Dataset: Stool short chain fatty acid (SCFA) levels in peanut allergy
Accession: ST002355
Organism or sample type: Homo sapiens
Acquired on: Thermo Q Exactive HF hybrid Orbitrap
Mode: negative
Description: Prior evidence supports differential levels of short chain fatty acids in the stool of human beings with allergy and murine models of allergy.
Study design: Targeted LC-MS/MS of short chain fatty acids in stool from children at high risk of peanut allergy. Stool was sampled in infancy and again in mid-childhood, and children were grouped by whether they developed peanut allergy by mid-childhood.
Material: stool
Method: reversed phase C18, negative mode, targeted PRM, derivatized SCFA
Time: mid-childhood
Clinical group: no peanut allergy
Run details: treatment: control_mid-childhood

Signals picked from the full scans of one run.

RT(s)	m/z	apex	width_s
415	235.8610	1.1e4	3
415	323.0296	2.7e4	3
415	388.0112	2.4e4	4
415	289.1202	2.0e4	3
415	169.0912	1.7e4	5
415	305.0005	1.6e4	4
415	401.9256	1.3e4	3
415	210.8747	1.0e4	3
415	250.0714	2.7e4	4
415	153.0518	2.4e4	3
415	301.1201	1.7e4	5
415	349.9946	1.5e4	3
415	329.1428	1.4e4	3
415	356.0315	1.4e4	3
415	150.9819	1.2e4	5
415	185.9154	1.2e4	7
415	230.9555	2.6e4	5
415	322.0218	2.4e4	5
415	275.0937	2.0e4	4
415	229.1075	1.9e4	5
415	354.0319	1.6e4	3
415	282.9496	1.5e4	4
415	488.8287	1.2e4	3
415	213.5326	1.0e4	4
416	197.1086	2.1e4	5
416	258.1032	1.9e4	5
416	209.9263	1.9e4	135
416	270.0731	1.8e4	1
416	317.9511	1.5e4	6
416	234.9115	1.4e4	30
416	383.0169	1.4e4	5
416	482.1276	2.6e4	4
416	313.0290	1.9e4	3
416	400.9093	1.6e4	7
416	424.0188	1.5e4	4
416	408.0091	1.1e4	6
416	322.9043	9.7e3	7
416	256.9550	2.3e4	237
416	345.1827	1.7e4	4
416	300.9319	1.2e4	33
417	458.1610	2.1e4	4
417	488.1297	1.8e4	4
417	232.9316	1.3e4	29
417	339.9658	1.0e4	3
417	211.0914	2.1e4	5
417	316.0000	1.2e4	2
417	440.8892	7.3e3	7
417	234.7612	2.2e4	6
417	157.8709	9.8e3	2
417	232.7636	2.8e4	9
417	230.7658	2.6e4	10
417	241.0538	2.2e4	25
417	462.0955	2.1e4	3
417	302.8990	1.2e4	67
417	244.9852	1.1e4	37
417	338.0608	1.1e4	2
417	329.1429	1.0e4	8
417	188.9325	1.0e4	14
417	359.8710	9.9e3	2
417	427.8585	7.7e3	2
417	188.8869	7.3e3	11
417	411.8936	7.3e3	8
418	352.9953	2.8e4	4
418	176.9595	1.9e4	67
418	362.8756	1.7e4	30
418	306.0497	1.5e4	3
418	327.2033	8.4e3	3
418	222.9153	8.1e3	2
418	417.1530	7.1e3	2
418	300.9022	2.4e4	135
418	307.9691	1.2e4	3
418	388.8912	9.2e3	4
419	305.9713	1.8e4	4
419	154.9952	1.6e4	20
419	218.3207	1.3e4	2
419	292.9088	9.7e3	3
419	223.7288	9.6e3	1
419	298.1045	9.3e3	3
419	235.9897	9.3e3	7
419	356.1259	7.4e3	2
419	175.9679	7.3e3	4
419	314.8738	7.2e3	6
419	324.8587	6.6e3	10
419	199.9391	5.1e3	17
419	228.9599	1.0e4	4
419	273.9183	1.0e4	3
419	180.8121	6.5e3	3
419	183.0267	5.8e3	32
419	342.9662	5.2e3	2
419	222.9058	4.8e3	25
419	154.8975	4.6e3	25
419	293.8849	1.3e4	66
419	310.1045	9.3e3	3
419	243.1236	9.1e3	1
419	157.8715	9.1e3	10
419	296.8902	9.0e3	18
419	308.9587	8.8e3	4
419	210.0731	8.1e3	3
419	417.9251	6.0e3	64
419	291.8650	5.9e3	5
419	180.9228	5.4e3	12
419	198.5296	5.0e3	1
419	219.9494	4.2e3	1
419	355.8934	4.2e3	21
420	250.1448	9.4e3	65
420	156.8939	8.2e3	52
420	159.9809	6.8e3	8
420	207.8776	5.4e3	18
420	163.0392	4.4e3	4
420	172.9288	4.1e3	2
420	248.8997	9.0e3	11
420	342.1307	5.4e3	2
420	235.8614	1.0e4	4
420	246.9650	9.5e3	63
420	316.9060	5.4e3	35
420	336.8907	4.3e3	2
420	179.0342	4.1e3	18
420	210.9493	4.0e3	4
420	209.9349	1.0e4	68
420	228.0956	1.0e4	18
420	174.9143	8.0e3	5
420	190.9466	5.4e3	2
420	218.9339	5.2e3	3
420	356.8878	4.6e3	45
421	320.9036	6.4e3	11
421	202.9178	6.4e3	50
421	191.9298	4.5e3	8
421	244.8879	3.8e3	7
421	342.9475	3.8e3	7
421	442.1292	7.9e3	5
421	430.0868	5.6e3	2
421	164.8946	4.3e3	63
421	164.0456	4.0e3	15
421	248.8870	4.3e3	30
421	215.0920	4.0e3	20
421	264.9093	3.9e3	14
422	384.0815	8.7e3	3
422	285.0802	5.7e3	10
422	356.1101	5.3e3	3
422	399.9198	1.3e4	68
422	309.8795	9.3e3	66
422	180.8120	4.3e3	9
422	354.1499	1.1e4	3
422	326.0994	5.1e3	2
422	208.9604	4.1e3	2
422	291.8746	3.9e3	12
422	286.9698	3.9e3	5
423	266.9239	1.7e4	67
423	235.8630	8.1e3	2
423	416.1327	5.4e3	2
423	197.0812	3.8e3	17
423	341.9056	3.8e3	8
423	213.0553	2.0e4	3
423	181.0154	5.1e3	6
423	351.1311	3.8e3	1
423	271.1188	4.3e3	15
424	414.1157	5.2e3	2
424	335.0998	1.4e4	3
424	265.9106	2.2e4	66
424	420.8413	1.5e4	67
424	478.1247	4.2e3	1
424	222.9833	4.0e3	13
425	294.0733	1.8e4	3
425	309.8700	8.1e3	40
425	287.9126	4.8e3	13
425	340.0786	4.6e3	2
425	408.0661	2.0e4	3
426	164.9280	4.3e3	3
426	172.9363	4.1e3	2
426	362.0996	8.6e3	4
426	192.8897	3.9e3	7
427	154.9729	5.8e3	23
427	207.8362	1.1e4	62
427	354.8960	4.0e3	5
427	226.9002	4.0e3	8
428	310.1045	8.1e3	3
428	287.0444	7.1e3	2
428	174.9959	6.9e3	28
428	356.1101	5.5e3	2
428	181.0152	5.1e3	16
428	314.8508	4.7e3	63
428	267.8869	4.7e3	61
428	379.9218	4.1e3	4
428	340.8861	4.8e3	50
429	327.8593	3.9e3	11
429	157.8715	6.4e3	4
429	181.9167	4.1e3	16
430	267.9087	1.2e4	65
430	402.2457	4.6e3	2
430	273.9234	5.3e3	64
430	284.9246	5.0e3	53
430	362.1471	8.3e3	4
430	180.8127	4.9e3	14
430	191.9297	4.6e3	4
430	244.8879	4.3e3	15
431	259.1187	4.3e3	14
431	311.8334	3.8e3	4
431	164.9283	4.4e3	2
431	278.0782	6.4e3	3
431	286.9081	1.2e4	67
432	301.9182	1.4e4	66
432	250.9646	7.4e3	65
432	343.8935	5.0e3	13
432	183.9124	5.1e3	31
433	180.0407	2.8e4	5
433	159.8858	4.1e3	5
433	354.8959	4.0e3	4
433	352.0762	4.1e3	2
433	176.9222	6.0e3	63
433	241.1575	5.3e3	2
433	305.9177	5.6e3	64
434	409.0767	8.1e3	3
434	180.9293	6.1e3	16
434	214.8788	5.6e3	35
434	387.0947	3.8e3	2
434	378.1784	4.2e3	2
434	226.9970	1.0e4	66
434	154.0136	4.1e3	10
434	171.8312	3.9e3	9
435	193.0500	1.1e4	3
435	317.0891	1.1e4	3
435	390.9015	4.6e3	31
436	310.0681	1.3e4	3
436	424.0612	1.0e4	3
436	164.0456	4.1e3	8
436	236.0674	7.7e3	3
436	157.8714	6.7e3	5
437	209.1852	1.2e4	2
437	296.1443	9.9e3	3
437	240.9106	8.6e3	52
437	389.8915	4.2e3	5
437	191.9303	4.1e3	2
437	346.0447	3.8e3	2
437	336.8907	4.5e3	8
437	255.8816	3.8e3	6
437	343.1221	8.0e3	18
437	267.8480	5.7e3	64
437	295.8817	4.5e3	63
437	218.9339	4.1e3	7
437	151.0391	8.3e3	5
437	341.9056	4.3e3	21
438	444.8911	4.0e3	15
438	293.1256	6.6e3	2
438	235.9895	8.8e3	4
438	166.9259	6.8e3	39
438	297.9006	6.8e3	64
439	214.1444	1.0e4	3
439	238.0830	7.4e3	3
440	182.0642	8.7e3	3
440	304.0519	8.0e3	4
440	329.0739	2.7e4	4
440	362.9690	2.6e4	4
440	302.0549	2.6e4	4
440	364.9665	2.0e4	4
440	377.8438	4.5e3	22
440	363.9774	4.4e3	3
440	366.9641	3.9e3	3
440	310.1570	2.9e4	4
440	381.0745	1.1e4	4
440	267.0756	6.8e3	4
440	302.0394	5.9e3	3
441	179.0455	1.1e4	3
441	157.8715	7.7e3	5
441	235.8633	7.1e3	2
441	366.1306	5.7e3	3
441	235.0552	1.5e4	4
441	334.0657	1.1e4	4
441	294.1097	1.1e4	3
441	424.1500	4.4e3	3
441	242.8745	4.2e3	11
441	235.9897	8.9e3	6
441	374.0371	4.7e3	2
441	257.1030	4.6e3	43
442	278.0782	6.1e3	4
442	296.0208	5.6e3	3
442	438.8739	5.0e3	64
442	203.1475	2.0e4	3
442	310.1045	2.0e4	3
442	195.0599	4.1e3	7
442	224.9128	3.9e3	5
442	420.2142	2.1e4	3
442	329.1429	1.7e4	13
442	395.9613	3.9e3	16
443	180.8118	4.0e3	19
443	229.1442	4.9e3	52
443	160.9145	4.1e3	12
443	290.8986	4.9e3	26
443	305.1255	4.6e3	2
443	354.8957	4.1e3	15
444	299.0958	8.6e3	25
444	393.8495	4.3e3	26
444	181.0154	5.1e3	6
444	312.1721	4.2e3	6
444	355.8933	4.1e3	30
444	396.2080	4.0e3	2
444	237.9073	4.7e3	26
444	444.8912	3.8e3	7
445	395.0327	1.6e4	4
445	334.1046	7.7e3	3
445	393.0353	2.3e4	4
445	362.1723	1.3e4	3
445	157.8714	6.4e3	3
445	327.8593	4.6e3	44
445	160.9346	3.9e3	5
445	364.1320	2.7e4	4
445	233.0678	1.3e4	3
445	217.8651	9.8e3	64
445	347.0610	9.1e3	2
445	297.1416	6.4e3	3
445	471.1369	5.6e3	2
445	432.1192	5.2e3	3
445	326.0998	5.2e3	5
445	274.9603	4.5e3	57
445	185.0424	4.4e3	27
446	261.8923	4.8e3	61
446	390.8745	4.1e3	49
446	279.0735	4.8e3	3
446	397.9377	4.1e3	2
446	317.1507	3.9e3	1
447	235.9900	8.8e3	5
447	154.8975	4.1e3	38
447	356.1213	3.8e3	3
447	327.0583	7.6e3	3
447	264.9093	4.1e3	4
447	407.1185	1.5e4	3
447	253.0505	9.2e3	3
447	300.0392	5.1e3	3
447	322.8931	3.8e3	19
447	453.2859	1.4e4	2
447	340.0221	8.4e3	3
447	184.8890	5.7e3	44
447	407.2804	4.6e3	1
448	290.8986	4.1e3	20
448	310.1045	1.4e4	3
448	156.9148	4.2e3	8
448	391.8969	4.0e3	27
448	342.9475	3.8e3	22
449	224.0673	4.4e3	2
449	328.1165	7.8e3	3
449	222.8988	5.5e3	43
449	181.9167	4.0e3	29
449	283.9469	6.6e3	64
449	166.0137	5.9e3	15
449	442.1094	3.9e3	2
449	178.0250	2.1e4	3
449	342.8248	4.1e3	22
449	191.9310	4.0e3	5
450	325.0976	2.1e4	3
450	439.0906	9.3e3	3
450	209.8333	4.4e3	57
450	351.1312	6.2e3	2
450	298.9434	4.3e3	2
450	157.8714	6.6e3	3
450	244.9476	5.3e3	20
450	166.9424	4.4e3	26
450	174.9256	3.9e3	22
451	235.9901	8.9e3	2
451	174.9962	6.4e3	7
451	181.0155	4.6e3	8
451	287.9126	4.2e3	5
451	320.1000	6.5e3	3
451	362.1724	4.0e3	2
451	321.1918	2.1e4	19
452	205.0113	4.9e3	45
452	259.1187	4.8e3	33
452	349.0790	6.0e3	3
452	389.1798	3.9e3	14
452	237.9073	3.9e3	7
452	343.8936	3.9e3	33
453	453.8554	4.0e3	8
453	154.0136	3.8e3	18
453	400.0763	1.6e4	4
453	294.0734	8.2e3	3
453	322.0601	6.0e3	3
453	180.8121	4.9e3	14
453	336.8908	3.8e3	7
454	354.0709	7.1e3	3
454	181.0156	4.8e3	3
454	157.8716	7.6e3	6
454	187.9337	5.4e3	63
454	481.0993	5.3e3	2
454	322.1953	4.5e3	15
455	230.8996	7.0e3	64
455	219.9228	5.3e3	3
455	161.8931	4.2e3	23
455	273.1344	4.2e3	22
455	180.8127	4.0e3	2
455	255.8817	3.9e3	5
455	325.9064	4.5e3	40
455	271.1356	5.2e3	4
455	387.1146	4.0e3	49
456	208.0359	1.6e4	2
456	291.8746	4.4e3	8
456	181.0153	5.2e3	2
456	439.1011	4.5e3	1
456	242.8746	4.0e3	4
456	376.1675	1.4e4	2
457	196.9463	1.5e4	31
457	396.1313	1.1e4	2
457	468.8967	6.1e3	64
